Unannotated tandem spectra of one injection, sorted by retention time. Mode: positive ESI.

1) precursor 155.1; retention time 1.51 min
strong (>30%): 73.0 91.0 114.1
medium (5-30%): 67.1 95.1 109.1 114.2 132.1 155.2
weak (<5%): 55.1 71.1 73.1 81.2 91.1 95.1 95.2 99.1 109.2 127.2 155.2 155.3 155.3

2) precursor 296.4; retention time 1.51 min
strong (>30%): 296.4 296.5
medium (5-30%): 88.1 178.3 194.3 236.4 238.3
weak (<5%): 85.1 94.2 127.2 149.2 160.2 191.3 218.3 254.4 278.5 296.4 296.5

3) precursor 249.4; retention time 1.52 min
strong (>30%): 249.4
medium (5-30%): 187.3 231.3 232.3 249.4 249.4
weak (<5%): 72.2 105.1 111.2 124.1 139.2 158.3 172.3 189.3 202.3 203.3 205.3 231.2 232.4 249.2 249.3 249.3

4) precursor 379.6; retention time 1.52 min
strong (>30%): 232.3 250.3
medium (5-30%): 71.2 105.1 160.3 233.3 251.3 379.5 379.6
weak (<5%): 69.1 85.1 126.2 146.8 146.9 192.3 204.3 232.3 339.5 343.5 362.5 363.5 379.5

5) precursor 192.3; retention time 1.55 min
strong (>30%): 192.3 192.3
medium (5-30%): 58.1 119.2 128.1 133.2 173.5 192.3 192.3
weak (<5%): 74.1 100.1 105.1 105.2 108.1 146.1 146.2 146.2 146.2 174.3 174.3 177.3 192.3

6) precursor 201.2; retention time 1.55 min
strong (>30%): 132.1 150.1
medium (5-30%): 73.0 81.2 95.2 114.1 116.1 123.2 134.1 151.2 156.1 160.1 173.2 178.2 201.3
weak (<5%): 57.0 57.1 67.1 79.1 93.2 178.1 201.3

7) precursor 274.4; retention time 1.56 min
strong (>30%): 274.4 274.4
medium (5-30%): 84.2 140.2 152.2 154.2 164.2 173.5 182.3 200.3 228.3 238.3 242.3 274.4 274.4 274.5

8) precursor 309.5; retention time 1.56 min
strong (>30%): 59.1 135.2 136.2 161.3 165.2 182.3 192.3 209.3 236.3 278.4 292.4 293.4
medium (5-30%): 69.1 97.1 123.2 124.2 139.2 173.5 229.2 237.3 247.2 292.4

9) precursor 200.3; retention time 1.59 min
strong (>30%): 56.0 98.2 108.2 115.1 126.2 132.1 140.2 158.2 182.3 200.3 200.3 200.3
medium (5-30%): 56.1 69.1 84.1 96.2 109.1 112.2 136.1 141.2 150.1 200.3

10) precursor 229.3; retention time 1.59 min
strong (>30%): 83.1 84.1 98.2 110.2 111.2 126.2 128.2 170.2
medium (5-30%): 60.1 81.2 82.1 95.2 109.2 152.2 169.3 229.3
weak (<5%): 114.1

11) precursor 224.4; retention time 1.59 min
strong (>30%): 114.1 142.1 224.4 224.4
medium (5-30%): 57.0 93.2 98.1 132.1 160.1 165.2
weak (<5%): 58.1 73.0 79.1 91.0 91.1 110.2 121.2 138.1 156.1 178.1 206.4 224.3

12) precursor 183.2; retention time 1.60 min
strong (>30%): 114.1
medium (5-30%): 57.0 73.0 91.0 98.1 132.1 142.1 160.1
weak (<5%): 67.1 75.0 81.2 95.2 101.1 119.1 119.1 123.2 137.2 142.1 155.1 183.3 183.3 183.3

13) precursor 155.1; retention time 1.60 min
strong (>30%): 73.0 91.0 114.1 132.1
medium (5-30%): 67.1 95.1 95.1 109.1 114.2 125.1 155.1 155.2 155.3 155.3
weak (<5%): 71.1 81.2 99.1 109.2 109.2 127.2 150.1 155.2

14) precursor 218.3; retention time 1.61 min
strong (>30%): 84.1 98.2 108.2 115.1 126.2 140.2 158.2 177.1 182.3 200.3 218.3 218.4
medium (5-30%): 80.1 81.1 97.1 109.1 112.2 138.2 141.2 151.2 218.3 218.3

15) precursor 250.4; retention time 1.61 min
strong (>30%): 232.3 250.4 250.4
medium (5-30%): 84.1 98.2 105.1 126.2 140.2 141.2 158.2 176.3 182.3 200.3 204.3 250.3 250.4 250.4
weak (<5%): 81.1 100.1 109.1 124.1 146.9

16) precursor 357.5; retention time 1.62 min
strong (>30%): 357.5
medium (5-30%): 87.1 173.5 282.4 283.4 294.4 297.4 310.4 311.4 339.5 340.4 357.5 357.6
weak (<5%): 85.1 99.1 121.1 179.2 241.0 340.5 341.8 342.5 357.4

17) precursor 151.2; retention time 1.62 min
strong (>30%): 87.1 89.1 95.2 105.2 123.2 151.3
medium (5-30%): 67.1 78.1 79.1 81.2 91.1 95.1 98.6 109.2 114.1 122.2 128.1 146.8 146.9 151.2 151.2 151.3

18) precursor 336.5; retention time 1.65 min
strong (>30%): 162.3 304.5 336.5 336.5
medium (5-30%): 89.1 99.1 144.2 173.5 305.5 319.4 336.5 336.5
weak (<5%): 85.1 111.2 123.2 139.2 155.2 160.3 163.3 169.2 291.2 336.4

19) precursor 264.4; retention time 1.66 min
strong (>30%): 246.4 264.4 264.4
medium (5-30%): 218.3 228.3 264.5
weak (<5%): 85.1 112.2 127.2 152.2 154.2 160.3 169.2 173.5 185.3 196.3 200.3 203.3 204.3 232.3 246.4

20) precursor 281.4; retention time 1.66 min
strong (>30%): 245.4 281.4
medium (5-30%): 72.2 136.2 263.4 281.4 281.5 281.5
weak (<5%): 81.2 97.1 146.8 169.2 197.2 217.1 219.3 221.3 235.3 235.4 237.4 240.1 263.4 264.4

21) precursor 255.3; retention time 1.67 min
strong (>30%): 159.2 176.3 238.3 255.4
medium (5-30%): 58.1 130.2 133.2 144.2 146.2 147.2 158.2 160.2 208.2 237.3 255.3 255.4
weak (<5%): 107.2 109.2 128.1 173.5 237.3 255.3

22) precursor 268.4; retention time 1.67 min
strong (>30%): 268.4 268.4 268.5
medium (5-30%): 250.4 268.4
weak (<5%): 55.1 87.1 93.1 127.2 147.2 158.3 173.5 176.3 183.2 194.3 208.3 217.1 222.3 222.4 224.3 250.4 251.4

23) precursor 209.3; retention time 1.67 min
strong (>30%): 59.1 87.1 89.1 103.1 163.3 209.3 209.3
medium (5-30%): 85.0 103.2 149.2 173.5 191.3 195.3 209.3 209.3 209.3 209.3 209.4 209.4
weak (<5%): 124.1 145.1 168.1

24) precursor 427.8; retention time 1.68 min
strong (>30%): 71.2 85.2 101.2 111.2 129.2 147.2 269.5 427.6
medium (5-30%): 97.1 127.2 155.0 173.5 347.5 375.4 375.5 392.5 393.5 393.5 409.6 410.5 411.5 411.5

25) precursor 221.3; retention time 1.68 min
strong (>30%): 130.2 158.2 175.3 221.3 221.3
medium (5-30%): 111.2 112.1 119.2 132.2 140.1 157.2 161.2 161.3 171.3 179.3 203.3 203.3 221.4 221.4
weak (<5%): 69.1 146.9 158.1

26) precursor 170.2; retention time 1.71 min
strong (>30%): 83.1 84.1 110.2 111.2 128.2
medium (5-30%): 55.1 56.0 56.1 60.1 82.1 86.1 98.2 115.1 126.2 129.1 147.1 152.2 170.2 170.3 170.3
weak (<5%): 69.1 93.1

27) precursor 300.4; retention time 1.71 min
strong (>30%): 300.4
medium (5-30%): 81.2 85.1 109.2 127.2 179.3 226.4 240.4 264.4 282.4 283.4 300.5 300.5 300.5
weak (<5%): 124.2 173.5 174.0 192.1 209.1 237.1 246.4 254.1

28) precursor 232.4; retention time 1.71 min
strong (>30%): 232.4
medium (5-30%): 83.1 84.1 88.1 99.1 105.1 111.2 113.2 126.2 137.2 150.1 168.1 200.3 204.3 232.3 232.3 232.3 232.4 232.4
weak (<5%): 85.1 106.1 140.2

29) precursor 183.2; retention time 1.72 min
strong (>30%): 114.1 132.1
medium (5-30%): 57.0 73.0 91.0 119.1 123.2 142.1 155.1 160.1 183.2 183.3
weak (<5%): 81.2 95.2 109.2 119.1 124.2 137.1 151.2 152.2 183.3 183.3

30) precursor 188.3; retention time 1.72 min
strong (>30%): 83.1 84.1 111.2 126.2 128.2 170.2
medium (5-30%): 55.1 56.1 60.1 82.1 86.1 98.2 110.2 152.2 188.3 188.3
weak (<5%): 55.1 69.1 85.1 93.1

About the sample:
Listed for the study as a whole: Synechococcus, environmental samples
Mass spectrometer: Orbitrap ID-X
Extract: PPL solid-phase extraction
Method: Orbitrap ID-X, positive mode, MS2
Project: DOM Interlab-LCMS 2021 - lab13
Accession: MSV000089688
